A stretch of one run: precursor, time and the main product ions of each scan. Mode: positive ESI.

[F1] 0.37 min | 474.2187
Very strong (over 50%) | 132.1030
Strong (20 to 50%) | 86.0978
Medium (5 to 20%) | 133.1052,159.0252,189.0110,291.0666,365.1016

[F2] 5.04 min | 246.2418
Very strong (over 50%) | 246.2424
Medium (5 to 20%) | 88.0767,102.0931,228.2320,229.2325
Weak (up to 5%) | 106.0858

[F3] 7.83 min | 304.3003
Very strong (over 50%) | 304.3016
Medium (5 to 20%) | 80.0502

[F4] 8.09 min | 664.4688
Very strong (over 50%) | 664.4678
Strong (20 to 50%) | 622.0284
Medium (5 to 20%) | 309.2805,623.0280

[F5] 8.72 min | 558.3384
Very strong (over 50%) | 558.3373
Strong (20 to 50%) | 309.2802
Medium (5 to 20%) | 87.0436,89.0584,310.2797

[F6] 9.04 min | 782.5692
Very strong (over 50%) | 184.0741,782.5621
Strong (20 to 50%) | 146.9815,577.5258,599.5025,723.4948
Medium (5 to 20%) | 164.9924,578.5292,600.5084,724.4957

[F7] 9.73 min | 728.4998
Very strong (over 50%) | 728.4957
Medium (5 to 20%) | 117.0915
Weak (up to 5%) | 563.3683

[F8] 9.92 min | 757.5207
Very strong (over 50%) | 184.0742
Medium (5 to 20%) | 757.5201
Weak (up to 5%) | 185.0770

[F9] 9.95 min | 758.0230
Very strong (over 50%) | 184.0739
Medium (5 to 20%) | 758.0214
Weak (up to 5%) | 185.0773,756.5118

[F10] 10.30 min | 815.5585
Very strong (over 50%) | 815.5606
Strong (20 to 50%) | 184.0735
Medium (5 to 20%) | 679.4601
Weak (up to 5%) | 117.0897,207.9980,215.1452,284.8171,331.2085,337.1099,447.2940,621.4164,737.5023

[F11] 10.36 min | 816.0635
Very strong (over 50%) | 816.0623
Strong (20 to 50%) | 184.0747
Medium (5 to 20%) | 814.5512
Weak (up to 5%) | 186.1244,190.9016,389.2609,505.3417,621.4238,737.5077,813.6808,814.4925

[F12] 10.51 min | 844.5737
Very strong (over 50%) | 844.5797
Medium (5 to 20%) | 447.2965
Weak (up to 5%) | 115.0807,117.0894,157.1228,273.1867,389.2495,505.3304,563.3668,621.4241,679.4511,680.4655,737.5056,795.5441

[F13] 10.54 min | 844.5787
Very strong (over 50%) | 844.5843
Medium (5 to 20%) | 447.2967
Weak (up to 5%) | 99.0784,117.0921,157.1048,175.1328,186.1241,190.9024,291.2177,389.2577,503.3252,505.3378,554.8835,563.3887,621.4191,679.4642,737.4987,795.5330

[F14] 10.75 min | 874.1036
Very strong (over 50%) | 874.1058
Medium (5 to 20%) | 190.9016,447.2946,872.5949
Weak (up to 5%) | 157.1018,186.1251,203.0521,505.3352,563.3889,621.4171,796.5648

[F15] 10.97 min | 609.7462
Very strong (over 50%) | 609.7447
Medium (5 to 20%) | 447.2985
Weak (up to 5%) | 607.4219

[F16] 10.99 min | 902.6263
Very strong (over 50%) | 902.6241
Medium (5 to 20%) | 563.3807,679.4659,737.4948
Weak (up to 5%) | 505.3343

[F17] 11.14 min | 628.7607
Very strong (over 50%) | 628.7581
Medium (5 to 20%) | 190.9011
Weak (up to 5%) | 438.2894,625.4241

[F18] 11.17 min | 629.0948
Very strong (over 50%) | 629.0934
Medium (5 to 20%) | 380.2499
Weak (up to 5%) | 409.2673,467.3112,505.3425,621.4196

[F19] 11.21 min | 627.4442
Very strong (over 50%) | 624.0365
Strong (20 to 50%) | 99.0822,157.1224,380.2454,389.2522,467.3064,467.8270,563.3805,625.0358,625.3956

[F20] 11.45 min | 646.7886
Very strong (over 50%) | 467.3064,563.3792,621.4192
Strong (20 to 50%) | 380.2458,389.2523,438.2857,447.2899,564.3845,632.0917

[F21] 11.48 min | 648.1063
Very strong (over 50%) | 648.1066
Medium (5 to 20%) | 447.2955,467.3161
Weak (up to 5%) | 117.0898,371.2483,389.2563,438.2884,496.3367,505.3382,539.3474,563.3685,621.4205,632.4244

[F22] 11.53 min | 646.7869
Very strong (over 50%) | 117.0912,409.2667,417.2487,438.2895

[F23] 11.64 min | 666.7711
Very strong (over 50%) | 666.7717
Medium (5 to 20%) | 409.2652,447.3076,475.2873,481.3080,651.4396,651.7592,652.0969,663.4647

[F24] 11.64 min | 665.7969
Very strong (over 50%) | 158.9639,380.7521,423.2604,447.2964,475.2898,651.4382,651.7718

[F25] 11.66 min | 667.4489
Very strong (over 50%) | 667.4472
Weak (up to 5%) | 87.0454,371.2375,409.2652,417.2383,423.2643,447.2950,481.3052,539.3429,649.4172,651.4379,651.7732,652.0861,652.4247

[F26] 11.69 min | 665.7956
Very strong (over 50%) | 80.9493,135.0032,226.9535,313.2029,342.2173,394.2439,409.2682,409.7660,447.2911,452.2867,475.2926,563.3791,651.7706
Strong (20 to 50%) | 157.1241,158.9646,505.3373,539.3336,621.4174

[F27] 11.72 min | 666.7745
Very strong (over 50%) | 666.7728
Medium (5 to 20%) | 313.1962,380.2423,389.2522,438.2855,447.2971,467.3071,467.8066,481.3106,496.3340,505.3392,510.3250,533.3197,563.3733,592.3707,651.4330,651.7549

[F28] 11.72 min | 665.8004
Very strong (over 50%) | 389.2522,438.2893,467.3181,505.3377,621.4225
Strong (20 to 50%) | 117.0910,158.9662,175.1338,233.1756,409.2693,409.7792,447.2904,448.2997,452.2833,533.3337,649.4172,651.7662,663.4383

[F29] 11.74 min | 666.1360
Very strong (over 50%) | 90.9776,226.9543,380.7456,409.2643,423.2615,438.2873,496.8313,505.3279,554.8702,621.4117,651.7587
Strong (20 to 50%) | 380.2431,389.2406,394.2515,652.4364

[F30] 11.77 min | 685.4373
Very strong (over 50%) | 685.4368
Weak (up to 5%) | 683.4268

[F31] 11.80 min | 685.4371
Very strong (over 50%) | 685.4376
Weak (up to 5%) | 609.3957

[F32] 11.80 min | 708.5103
Very strong (over 50%) | 495.2693,551.3309,607.3931,663.4551
Strong (20 to 50%) | 496.2685,552.3347,608.3936,664.4560
Medium (5 to 20%) | 439.2034,553.3348,609.3989,665.4595
Weak (up to 5%) | 440.2066,497.2761,551.2136,664.3841,705.7834,708.5146

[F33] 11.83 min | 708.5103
Very strong (over 50%) | 495.2659,551.3302,607.3901,663.4525
Strong (20 to 50%) | 496.2693,552.3300,608.3955,664.4565
Medium (5 to 20%) | 439.2029,497.2780,609.3974,665.4570,708.5035
Weak (up to 5%) | 226.9491,553.3393,610.3911,705.8002,706.4786

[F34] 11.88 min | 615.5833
Very strong (over 50%) | 615.5797
Weak (up to 5%) | 615.4816

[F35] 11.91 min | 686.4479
Very strong (over 50%) | 686.4474
Medium (5 to 20%) | 591.3674
Weak (up to 5%) | 216.9159,394.2482,423.2687,452.2867,452.7825,475.2931,539.3614,545.3648,568.3675,671.4572

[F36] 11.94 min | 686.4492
Very strong (over 50%) | 686.4496
Medium (5 to 20%) | 475.2815,481.3013,670.7839,671.4423
Weak (up to 5%) | 351.2255,394.2451,409.2651,409.7700,438.2867,452.2805,481.8097,559.5159,591.3746,649.4135

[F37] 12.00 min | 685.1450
Very strong (over 50%) | 380.2546,438.2885,505.3408,559.5065,615.5017,616.5034
Strong (20 to 50%) | 157.1212,409.2679,438.7954,467.3008,683.4391

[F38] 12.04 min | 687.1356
Very strong (over 50%) | 687.1367
Strong (20 to 50%) | 685.4417
Medium (5 to 20%) | 380.2474,389.2540
Weak (up to 5%) | 409.2666,447.2997,467.3090,505.3389,563.3741,621.4284,679.4616

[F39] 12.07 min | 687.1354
Very strong (over 50%) | 687.1362
Strong (20 to 50%) | 685.4382
Medium (5 to 20%) | 380.2462
Weak (up to 5%) | 525.3458

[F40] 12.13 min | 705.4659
Very strong (over 50%) | 705.4648
Medium (5 to 20%) | 394.2547,452.2804,475.2831,551.3235,568.3748,641.5042,642.5305,687.1420

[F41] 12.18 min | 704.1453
Very strong (over 50%) | 90.9700,158.9674,394.2552,417.2513,423.2672,452.2889,475.2850,481.3075,510.3260,539.3417,592.3688,641.5118,690.4601,690.7864

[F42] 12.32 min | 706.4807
Very strong (over 50%) | 706.4803
Medium (5 to 20%) | 703.5589
Weak (up to 5%) | 203.0533,365.1321,409.7773,438.2860,467.3083,495.2667,525.3626,607.3951,680.4417,704.5532

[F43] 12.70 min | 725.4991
Very strong (over 50%) | 725.4959
Strong (20 to 50%) | 685.4356,686.4369
Medium (5 to 20%) | 117.0943,158.9619,467.8116,723.4840

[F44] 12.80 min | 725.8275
Very strong (over 50%) | 725.8315
Strong (20 to 50%) | 685.4440
Medium (5 to 20%) | 158.9682,592.5054,686.4376,722.4744,723.9884

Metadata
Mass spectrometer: maXis
Method: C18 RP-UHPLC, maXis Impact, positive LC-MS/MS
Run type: blank
Title: GFOP - Food - Plate13 complex
Repository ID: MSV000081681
